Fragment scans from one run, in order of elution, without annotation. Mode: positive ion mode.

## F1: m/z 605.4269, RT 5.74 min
major [15-100%]: m/z 603.400 605.421
minor [0-15%]: m/z 141.062 142.123 185.165 194.093 245.155 291.182 303.069 313.264 333.159 365.244 379.283 393.357 415.225 465.151 480.105 517.259 540.403 563.279 603.250 603.315

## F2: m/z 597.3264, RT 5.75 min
major [15-100%]: m/z 269.132 597.320
minor [0-15%]: m/z 101.064 121.102 137.056 139.151 152.150 155.064 158.906 223.234 237.107 252.128 263.235 264.243 281.257 282.238 351.176 383.204 414.151 497.270 583.443 595.381

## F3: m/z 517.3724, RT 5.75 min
major [15-100%]: m/z 367.331 515.315 515.357 517.368
minor [0-15%]: m/z 131.081 142.121 143.131 157.100 194.137 226.213 230.981 235.195 254.243 317.238 368.337 369.340 384.236 400.303 434.160 439.310 453.773 475.405

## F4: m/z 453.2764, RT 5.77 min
major [15-100%]: m/z 227.198 453.272
minor [0-15%]: m/z 184.094 185.129 228.202 239.765 244.168 283.170 323.247 371.158 372.162 377.229 378.229 411.209 442.282 442.778 445.799 450.301 450.791 451.204 451.263 451.365

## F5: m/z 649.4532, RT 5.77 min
major [15-100%]: m/z 649.446
minor [0-15%]: m/z 171.944 184.099 199.099 217.118 429.314 459.272 475.275 499.199 513.309 525.237 529.126 565.438 569.715 572.974 582.239 600.388 628.467 630.370 647.368 647.433 647.511

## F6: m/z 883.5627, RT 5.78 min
major [15-100%]: m/z 883.558
minor [0-15%]: m/z 134.090 181.106 203.034 227.191 236.133 239.066 252.820 283.161 289.252 341.324 448.177 466.302 469.302 506.277 559.265 748.116 777.518 801.525 863.389 880.379 881.594

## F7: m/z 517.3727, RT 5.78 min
major [15-100%]: m/z 367.332 515.321 517.369
minor [0-15%]: m/z 142.121 173.070 174.132 209.059 209.108 226.213 227.216 250.161 261.160 328.114 335.120 368.335 368.377 371.266 433.228 489.398 490.385 511.305 515.178

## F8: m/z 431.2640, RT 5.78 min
major [15-100%]: m/z 429.316 431.259
minor [0-15%]: m/z 90.973 95.085 133.087 168.183 188.117 226.948 227.200 228.203 229.209 264.199 325.297 333.199 365.302 367.285 415.318 420.250 426.231 428.303 428.743 429.763

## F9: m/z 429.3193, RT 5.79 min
major [15-100%]: m/z 133.082 134.104 155.096 227.201 228.203 427.296 429.315
minor [0-15%]: m/z 125.056 145.011 161.065 166.050 201.912 205.092 207.212 226.948 272.227 277.099 321.121 378.213 389.824 393.289 406.342

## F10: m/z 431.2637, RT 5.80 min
major [15-100%]: m/z 429.318 431.261
minor [0-15%]: m/z 100.996 133.085 155.141 177.110 183.174 210.113 218.102 227.199 228.203 279.192 329.193 365.176 368.148 389.267 399.348 420.263 422.276 427.387 428.256 428.744

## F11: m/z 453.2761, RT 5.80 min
major [15-100%]: m/z 227.199 453.272
minor [0-15%]: m/z 95.083 173.079 210.108 228.202 232.132 283.169 328.926 329.273 337.171 351.209 371.157 388.270 410.236 411.216 411.257 442.274 442.793 444.772 450.777 451.305

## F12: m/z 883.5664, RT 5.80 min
major [15-100%]: m/z 883.561
minor [0-15%]: m/z 107.094 164.919 197.128 205.087 227.196 228.201 229.209 363.933 403.144 421.217 491.757 513.274 572.437 742.977 751.551 796.048 803.410 811.900 816.097 879.611 880.488

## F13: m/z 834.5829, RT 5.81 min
major [15-100%]: m/z 133.083 227.199 228.202 834.577
minor [0-15%]: m/z 136.100 169.093 200.070 221.134 229.202 353.217 359.272 362.920 453.147 628.948 637.427 749.005 753.364 757.461 814.466 817.547 818.547 831.865

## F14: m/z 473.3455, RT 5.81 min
major [15-100%]: m/z 473.343
minor [0-15%]: m/z 142.138 157.101 173.016 175.024 176.124 177.164 196.101 218.152 226.218 226.952 238.061 254.250 273.213 309.247 313.274 314.279 328.198 350.184 351.713 431.384 471.327

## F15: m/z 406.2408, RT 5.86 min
major [15-100%]: m/z 152.059 174.070 196.084 227.199 228.202 406.239
minor [0-15%]: m/z 133.082 139.049 175.082 177.114 183.171 187.087 218.096 219.103 227.105 233.068 271.119 274.158 277.094 321.126 387.255 398.257

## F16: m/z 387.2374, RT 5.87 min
major [15-100%]: m/z 387.236
minor [0-15%]: m/z 124.086 133.086 174.073 175.095 178.119 183.174 196.086 198.080 219.079 221.138 227.201 228.201 232.138 233.065 277.094 318.187 321.135 384.227 384.727 385.228 385.731

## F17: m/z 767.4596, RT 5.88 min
major [15-100%]: m/z 767.457
minor [0-15%]: m/z 158.105 195.057 226.952 227.199 297.057 313.271 347.226 362.943 384.227 406.242 435.196 513.005 528.826 541.256 666.833 685.496 706.265 752.267 763.515 765.430 765.494

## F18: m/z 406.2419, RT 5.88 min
major [15-100%]: m/z 174.067 196.085 227.200 406.241
minor [0-15%]: m/z 133.087 152.060 161.069 163.023 171.037 183.173 197.092 239.149 277.096 279.224 307.678 318.187 381.690 395.227 398.272 400.766 404.296 404.700

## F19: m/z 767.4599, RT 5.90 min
major [15-100%]: m/z 767.455
minor [0-15%]: m/z 139.072 177.111 227.202 227.961 247.094 259.097 321.121 347.141 406.242 497.225 498.244 535.884 541.252 542.258 685.465 707.453 723.421 724.430 725.422 765.427 765.494

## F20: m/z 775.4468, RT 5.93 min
major [15-100%]: m/z 707.454 708.458 709.460
minor [0-15%]: m/z 175.064 211.050 227.200 270.975 289.172 371.245 478.754 490.571 543.253 547.260 549.328 554.832 628.424 663.437 707.071 710.464 711.473 730.434 775.439

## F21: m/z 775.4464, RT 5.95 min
major [15-100%]: m/z 707.453 708.459
minor [0-15%]: m/z 175.103 193.055 216.151 227.199 228.208 229.899 244.043 316.998 318.182 349.004 467.803 480.820 547.272 619.395 641.475 643.470 709.043 709.466 771.476 775.436

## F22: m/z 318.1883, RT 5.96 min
major [15-100%]: m/z 233.068 318.187
minor [0-15%]: m/z 117.038 139.052 145.018 152.059 153.065 161.063 174.070 183.073 189.045 196.086 205.088 207.055 215.057 218.097 227.103 227.198 234.075 259.085 277.096 303.116

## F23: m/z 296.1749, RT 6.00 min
major [15-100%]: m/z 296.173
minor [0-15%]: m/z 130.045 139.050 145.017 148.057 152.057 161.063 163.038 175.082 176.066 183.079 189.044 196.083 205.089 207.051 227.199 228.204 233.068 234.078 251.080 268.144 277.095

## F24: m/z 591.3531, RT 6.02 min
major [15-100%]: m/z 318.186 591.349
minor [0-15%]: m/z 174.072 196.085 205.091 218.102 227.199 296.173 318.687 319.190 321.116 365.148 366.176 397.340 409.171 410.176 510.379 547.311 548.321 573.437 589.383 589.853

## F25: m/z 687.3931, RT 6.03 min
major [15-100%]: m/z 227.200 228.203 619.399 620.409
minor [0-15%]: m/z 57.086 117.092 163.116 276.149 359.275 432.727 441.302 525.215 554.403 621.400 622.406 622.450 641.374 671.487 683.450 684.452 685.464 687.388

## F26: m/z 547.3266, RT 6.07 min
major [15-100%]: m/z 547.323
minor [0-15%]: m/z 83.080 174.072 175.075 196.089 205.092 227.201 228.201 233.069 273.151 274.160 277.097 291.188 296.050 296.173 296.675 321.121 365.142 366.150 371.227 503.286 545.369

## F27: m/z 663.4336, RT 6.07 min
major [15-100%]: m/z 661.449 663.430
minor [0-15%]: m/z 147.075 197.033 205.081 227.199 299.108 307.098 321.134 350.042 365.145 504.573 510.401 529.388 531.347 532.348 559.285 595.442 615.306 616.300 652.006 660.121

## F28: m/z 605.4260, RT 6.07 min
major [15-100%]: m/z 605.423
minor [0-15%]: m/z 177.113 202.014 204.013 205.243 220.022 228.198 293.080 323.269 337.079 350.217 374.823 379.112 381.104 381.686 412.496 496.376 509.364 563.265 576.377 602.490 603.404

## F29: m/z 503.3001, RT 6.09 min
major [15-100%]: m/z 274.160 503.297
minor [0-15%]: m/z 133.082 152.061 174.070 177.111 183.074 189.041 221.138 227.200 247.162 251.077 307.119 321.119 327.204 353.215 362.260 397.342 414.359 450.760 501.336 501.412

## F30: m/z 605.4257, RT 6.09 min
major [15-100%]: m/z 605.421
minor [0-15%]: m/z 177.105 199.136 204.006 227.200 239.119 250.018 251.089 258.875 274.165 337.087 338.100 347.697 348.194 362.116 405.124 443.219 469.242 527.110 585.438 601.418 603.304

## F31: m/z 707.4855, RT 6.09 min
major [15-100%]: m/z 705.471 707.487
minor [0-15%]: m/z 93.075 141.067 144.061 227.137 228.199 247.215 252.153 300.962 361.204 381.297 384.249 399.253 451.208 455.157 473.782 535.358 617.435 646.210 667.284 703.549

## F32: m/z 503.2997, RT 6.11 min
major [15-100%]: m/z 501.340 503.298
minor [0-15%]: m/z 111.115 158.959 199.128 213.125 226.946 227.197 239.146 241.049 247.168 251.080 274.161 277.094 356.161 382.121 397.336 402.724 433.187 455.170 500.268 501.403

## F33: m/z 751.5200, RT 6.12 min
major [15-100%]: m/z 749.505 751.516
minor [0-15%]: m/z 119.050 133.087 152.984 170.151 177.108 200.166 227.199 263.139 286.309 288.167 309.243 425.352 453.223 474.942 523.192 537.294 592.326 612.879 747.554 749.251

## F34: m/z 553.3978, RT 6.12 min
major [15-100%]: m/z 227.199 371.229 487.321 551.260 551.358
minor [0-15%]: m/z 109.109 133.087 169.194 177.112 178.118 198.982 221.134 225.228 228.204 265.169 309.187 373.237 466.337 488.329 539.412 551.420 553.396

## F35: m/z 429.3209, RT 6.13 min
major [15-100%]: m/z 387.354 429.318
minor [0-15%]: m/z 132.097 161.061 165.090 174.075 175.109 282.278 283.274 284.265 287.998 338.169 345.148 350.899 368.310 369.344 371.110 378.651 388.363 388.431 411.361 424.766

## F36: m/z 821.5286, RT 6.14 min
major [15-100%]: m/z 331.172 375.199 821.523
minor [0-15%]: m/z 199.098 200.101 271.147 274.102 287.149 303.136 330.161 461.232 463.253 479.244 507.283 579.294 593.313 607.323 608.327 621.346 649.372 719.427 803.513

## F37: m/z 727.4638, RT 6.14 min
major [15-100%]: m/z 727.459
minor [0-15%]: m/z 133.085 134.101 175.100 177.110 178.110 199.133 225.144 227.215 265.161 290.130 315.287 421.253 489.297 585.159 642.358 648.747 661.450 662.442 663.462 723.479 724.467

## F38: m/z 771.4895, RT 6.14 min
major [15-100%]: m/z 771.485
minor [0-15%]: m/z 133.091 140.076 159.097 199.129 265.160 287.151 290.259 307.258 355.237 373.171 375.196 551.321 595.365 614.368 707.484 724.447 758.578 767.497 767.538 768.492 769.501

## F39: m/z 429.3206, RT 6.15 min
major [15-100%]: m/z 429.316
minor [0-15%]: m/z 82.953 144.076 182.991 207.052 231.169 242.216 259.090 267.070 273.118 282.274 283.266 299.252 300.266 329.197 347.285 349.164 368.326 387.258 387.353 409.281 427.251

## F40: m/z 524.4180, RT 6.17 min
major [15-100%]: m/z 227.199 228.205 241.215 327.201 507.384 508.387 509.370 524.415
minor [0-15%]: m/z 94.995 133.084 162.083 164.045 181.190 229.203 239.146 242.259 265.176 278.223 328.208 329.210 445.260 507.544

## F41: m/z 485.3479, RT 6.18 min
major [15-100%]: m/z 485.345
minor [0-15%]: m/z 227.201 228.203 391.341 465.346 465.387 482.421

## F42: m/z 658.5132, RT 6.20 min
major [15-100%]: m/z 641.484 656.492 658.508
minor [0-15%]: m/z 111.116 133.084 177.112 187.147 221.138 227.202 291.233 299.190 459.282 460.294 551.110 562.334 575.410 639.467 640.463 642.483 649.898 655.380 655.481

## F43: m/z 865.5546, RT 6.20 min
major [15-100%]: m/z 735.412 736.413 865.551
minor [0-15%]: m/z 171.076 199.128 213.110 257.143 288.921 323.261 402.225 413.179 542.264 636.281 674.398 723.408 737.416 738.424 767.556 792.020 795.542 863.484 863.611

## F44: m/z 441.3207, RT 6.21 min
major [15-100%]: m/z 441.317
minor [0-15%]: m/z 119.089 210.120 215.000 223.115 267.167 301.166 335.204 370.185 370.692 377.204 379.699 399.280 401.211 407.314 408.761 409.763 414.236 417.245 422.128 432.758 438.143

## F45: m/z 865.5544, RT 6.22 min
major [15-100%]: m/z 735.412 736.415 865.548
minor [0-15%]: m/z 97.051 181.130 199.100 200.098 327.044 478.823 525.279 551.307 552.303 587.230 593.425 637.300 648.792 661.410 667.994 738.412 796.551 862.585 863.454

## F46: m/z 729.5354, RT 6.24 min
major [15-100%]: m/z 221.136 307.263 491.248 519.274 603.335 663.459 727.457 729.532
minor [0-15%]: m/z 177.112 199.135 243.117 259.126 265.162 353.209 373.182 397.246 450.198 505.257 547.329 561.322 664.468 715.459

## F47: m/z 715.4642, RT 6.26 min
major [15-100%]: m/z 715.460
minor [0-15%]: m/z 133.082 149.134 150.132 241.213 243.127 269.172 323.254 324.272 367.289 377.158 395.175 431.214 526.014 576.425 581.285 619.432 647.921 649.449 653.419 671.414 713.527

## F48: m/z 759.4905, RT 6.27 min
major [15-100%]: m/z 759.486
minor [0-15%]: m/z 154.062 165.100 170.153 226.946 316.222 395.258 396.109 415.207 428.231 530.749 542.306 556.192 576.229 631.266 649.269 689.434 738.518 755.527 756.530 757.395 757.453

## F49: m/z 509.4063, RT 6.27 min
major [15-100%]: m/z 177.110 199.132 227.197 327.202 507.330 509.399
minor [0-15%]: m/z 95.085 117.090 133.084 142.057 187.106 199.103 200.138 215.087 221.137 228.202 239.153 249.163 328.202 417.243 495.391 507.385

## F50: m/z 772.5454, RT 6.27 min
major [15-100%]: m/z 199.132 307.261 647.363 707.487 772.539
minor [0-15%]: m/z 183.139 189.159 211.135 265.163 308.260 323.259 351.286 405.377 549.275 591.355 647.040 648.351 703.452 708.498 759.486 769.505 770.488

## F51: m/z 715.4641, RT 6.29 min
major [15-100%]: m/z 715.460
minor [0-15%]: m/z 113.055 135.122 199.105 227.212 313.087 323.255 324.259 394.329 418.981 427.200 485.163 619.431 620.435 642.428 649.448 650.454 694.493 711.500 712.548 713.395 713.790

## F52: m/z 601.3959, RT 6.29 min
major [15-100%]: m/z 359.169 601.392
minor [0-15%]: m/z 155.069 171.063 177.107 197.076 199.092 213.072 241.105 243.116 266.166 285.132 287.147 288.147 301.121 360.170 373.173 416.252 471.249 485.264 583.383 598.459

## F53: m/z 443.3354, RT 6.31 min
major [15-100%]: m/z 441.318 443.333
minor [0-15%]: m/z 133.989 135.076 144.076 145.107 197.013 244.127 268.219 283.105 296.199 316.198 333.192 363.181 364.043 369.165 409.262 409.764 410.772 417.239 440.730 441.771

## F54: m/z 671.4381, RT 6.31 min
major [15-100%]: m/z 671.433
minor [0-15%]: m/z 117.090 153.124 159.105 181.100 240.126 298.272 318.936 323.249 324.260 363.235 381.293 415.262 430.928 458.198 461.189 476.179 582.260 583.252 603.279 603.314 668.900

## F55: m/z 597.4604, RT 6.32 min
major [15-100%]: m/z 415.253 595.381 597.456
minor [0-15%]: m/z 133.085 134.092 177.111 199.133 221.137 227.199 265.165 266.167 269.246 271.261 283.174 309.188 310.191 315.290 327.198 359.166 371.230 416.256 583.438

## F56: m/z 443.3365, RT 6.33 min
major [15-100%]: m/z 441.317 443.333
minor [0-15%]: m/z 132.053 133.101 134.092 149.097 166.091 177.119 188.104 231.813 232.875 247.069 257.162 265.002 303.294 315.181 340.046 379.209 398.366 407.792 409.262 441.766

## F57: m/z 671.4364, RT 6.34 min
major [15-100%]: m/z 671.430
minor [0-15%]: m/z 163.098 254.214 287.262 300.265 325.272 327.213 346.136 419.062 466.994 469.919 503.192 553.236 582.249 604.257 629.156 642.975 667.489 668.429 669.249 669.366 669.455

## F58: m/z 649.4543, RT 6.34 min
major [15-100%]: m/z 199.133 323.254 324.262 515.279 516.284 517.289 518.291 632.438 645.420 646.417 647.419 649.446
minor [0-15%]: m/z 133.083 169.046 200.143 254.059 328.201 367.277 488.289 628.400 629.414 631.440

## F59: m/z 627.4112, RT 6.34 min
major [15-100%]: m/z 627.407
minor [0-15%]: m/z 111.119 159.120 177.114 184.077 219.199 226.223 240.135 250.087 268.271 362.226 393.309 427.209 494.891 499.368 553.421 589.190 595.356 611.446 623.523 624.414 624.463

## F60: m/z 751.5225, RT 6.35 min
major [15-100%]: m/z 751.517
minor [0-15%]: m/z 685.503 747.559 748.556 749.497 749.552

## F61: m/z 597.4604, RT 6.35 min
major [15-100%]: m/z 133.084 177.110 221.137 415.252 595.380 597.455
minor [0-15%]: m/z 117.090 134.086 265.167 271.263 309.189 313.273 315.288 353.215 371.228 397.245 416.256 417.258 433.360 471.253 531.387 554.439

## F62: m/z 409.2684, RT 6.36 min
major [15-100%]: m/z 409.266
minor [0-15%]: m/z 128.011 144.083 177.108 183.038 221.139 227.242 243.146 267.916 275.105 307.170 319.195 324.322 325.266 327.272 349.182 389.667 398.275 398.783 406.259 406.754 407.262

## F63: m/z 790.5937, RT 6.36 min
major [15-100%]: m/z 790.588
minor [0-15%]: m/z 117.089 127.153 133.084 135.115 177.111 221.139 296.305 307.286 325.263 394.317 481.361 499.137 580.191 591.357 707.485 733.582 743.426 773.563 774.572 776.586 788.456

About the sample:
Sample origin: Cyanobacteria
Instrument: maXis
Preparation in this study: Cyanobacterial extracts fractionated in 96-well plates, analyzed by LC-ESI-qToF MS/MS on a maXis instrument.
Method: LC-ESI-qToF MS/MS, maXis
Title: Cyanobacteria
